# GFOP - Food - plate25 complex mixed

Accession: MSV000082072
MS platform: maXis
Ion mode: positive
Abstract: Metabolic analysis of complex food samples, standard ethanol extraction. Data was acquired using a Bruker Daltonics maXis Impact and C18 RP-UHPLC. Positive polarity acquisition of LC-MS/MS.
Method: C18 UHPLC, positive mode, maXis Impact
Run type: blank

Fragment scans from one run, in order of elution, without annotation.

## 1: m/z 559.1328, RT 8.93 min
559.1325, 100 | 358.0695, 2 | 357.0659, 7 | 356.0675, 3 | 355.0718, 3 | 301.0609, 4 | 300.0625, 2 | 299.0645, 3 | 287.0067, 3 | 286.0123, 2 | 283.0481, 2 | 227.0417, 3 | 225.0508, 4 | 224.0675, 4 | 223.0649, 8 | 73.0491, 1

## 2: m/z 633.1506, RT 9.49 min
633.1500, 100 | 373.1044, 3 | 371.1025, 2 | 361.0306, 2 | 359.0193, 2 | 358.0680, 3 | 357.0698, 14 | 356.0710, 8 | 355.0708, 8 | 302.0593, 2 | 301.0597, 4 | 300.0628, 4 | 299.0627, 7 | 287.0067, 4 | 286.0097, 3 | 285.0103, 3 | 281.0491, 2 | 267.0003, 2 | 227.0392, 2 | 225.0597, 3 | 224.0657, 4 | 223.0642, 6

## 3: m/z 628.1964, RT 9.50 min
429.0910, 9 | 373.0920, 8 | 372.1044, 8 | 371.1025, 21 | 360.0303, 8 | 359.0294, 23 | 357.0682, 21 | 356.0724, 36 | 355.0716, 100 | 341.0173, 6 | 301.0603, 8 | 300.0653, 16 | 299.0629, 47 | 297.0849, 8 | 287.0078, 5 | 286.0107, 8 | 285.0109, 39 | 281.0510, 16 | 267.0008, 7 | 225.0457, 15 | 224.0653, 12 | 223.0650, 55

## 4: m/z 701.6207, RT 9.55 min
667.6048, 5 | 666.6010, 16 | 665.5978, 31 | 402.3565, 14 | 401.3544, 45 | 386.3372, 3 | 385.3311, 29 | 384.3270, 100 | 355.3009, 9 | 184.0740, 54 | 131.0853, 3 | 105.0711, 3

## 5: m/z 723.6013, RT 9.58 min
723.6010, 100 | 625.5153, 5 | 542.4915, 3 | 184.0738, 6

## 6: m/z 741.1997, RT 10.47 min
602.5220, 23 | 601.5173, 37 | 417.0299, 11 | 415.0372, 20 | 360.0275, 18 | 359.0280, 53 | 355.0696, 23 | 344.9789, 11 | 341.0189, 13 | 301.0598, 12 | 300.0610, 25 | 299.0625, 100 | 285.0119, 10 | 282.0532, 11 | 281.0515, 31 | 239.0958, 35 | 225.0432, 25 | 221.0863, 17 | 184.0750, 11 | 167.0564, 28 | 149.0455, 45 | 147.0659, 14

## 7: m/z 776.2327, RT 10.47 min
634.5125, 13 | 633.5071, 31 | 445.1186, 10 | 430.0905, 11 | 429.0888, 25 | 415.0443, 8 | 372.1078, 10 | 371.1014, 31 | 361.0279, 13 | 360.0285, 16 | 359.0294, 43 | 357.0711, 20 | 356.0699, 34 | 355.0699, 100 | 341.0171, 16 | 300.0626, 10 | 299.0620, 37 | 285.0088, 24 | 281.0521, 15 | 225.0444, 15 | 223.0634, 31 | 184.0757, 22

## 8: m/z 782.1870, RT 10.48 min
782.1913, 100 | 633.5020, 11 | 371.1021, 9 | 357.0685, 23 | 356.0708, 11 | 355.0752, 9 | 184.0737, 66 | 168.0412, 10

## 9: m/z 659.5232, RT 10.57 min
659.5230, 100 | 572.4661, 4 | 571.4749, 9 | 549.4931, 6 | 381.3093, 5 | 377.2678, 10 | 355.2879, 13 | 251.1250, 4

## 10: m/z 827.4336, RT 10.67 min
661.5355, 15 | 660.5283, 43 | 659.5226, 100 | 549.4852, 4 | 184.0764, 12

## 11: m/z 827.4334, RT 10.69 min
661.5278, 7 | 660.5263, 42 | 659.5228, 100 | 571.4694, 5 | 549.4842, 4 | 355.2841, 3 | 184.0747, 10

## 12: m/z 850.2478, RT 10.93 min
686.5423, 31 | 685.5369, 91 | 445.1245, 11 | 430.0919, 8 | 429.0896, 27 | 373.0914, 9 | 372.1002, 16 | 371.1016, 40 | 361.0262, 9 | 360.0317, 6 | 359.0293, 31 | 357.0672, 16 | 356.0706, 42 | 355.0698, 100 | 341.0185, 9 | 300.0641, 9 | 299.0640, 34 | 297.0835, 11 | 285.0090, 16 | 281.0501, 12 | 225.0462, 11 | 223.0655, 16

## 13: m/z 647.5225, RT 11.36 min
647.5236, 100 | 645.5475, 28 | 559.4678, 12 | 537.4894, 16 | 383.3222, 5 | 370.3025, 5 | 369.2998, 15 | 355.2853, 5

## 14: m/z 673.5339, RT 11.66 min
673.5386, 100 | 671.5078, 5 | 563.5010, 7 | 369.3028, 11

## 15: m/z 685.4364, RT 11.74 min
685.4365, 100

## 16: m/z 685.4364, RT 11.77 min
685.4360, 100

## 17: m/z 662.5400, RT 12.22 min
662.5429, 100 | 546.4593, 5 | 545.4564, 11 | 523.4768, 22 | 433.3310, 7 | 412.3455, 6 | 411.3480, 16 | 405.3014, 11 | 384.3267, 5 | 383.3193, 31 | 355.2827, 8

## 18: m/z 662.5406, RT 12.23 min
662.5425, 100 | 545.4536, 14 | 524.4715, 10 | 523.4714, 20 | 495.2656, 9 | 433.3345, 10 | 412.3508, 8 | 411.3496, 24 | 405.2954, 24 | 384.3155, 8 | 383.3145, 20

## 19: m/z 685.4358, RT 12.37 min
685.4351, 100 | 409.3279, 8 | 384.3203, 6 | 383.3182, 5

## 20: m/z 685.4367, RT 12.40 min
685.4365, 100 | 577.5198, 6 | 431.3158, 5 | 405.2896, 5 | 383.3176, 4

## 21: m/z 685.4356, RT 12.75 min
685.4346, 100 | 683.4489, 7 | 617.5136, 4

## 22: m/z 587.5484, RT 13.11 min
587.5493, 100
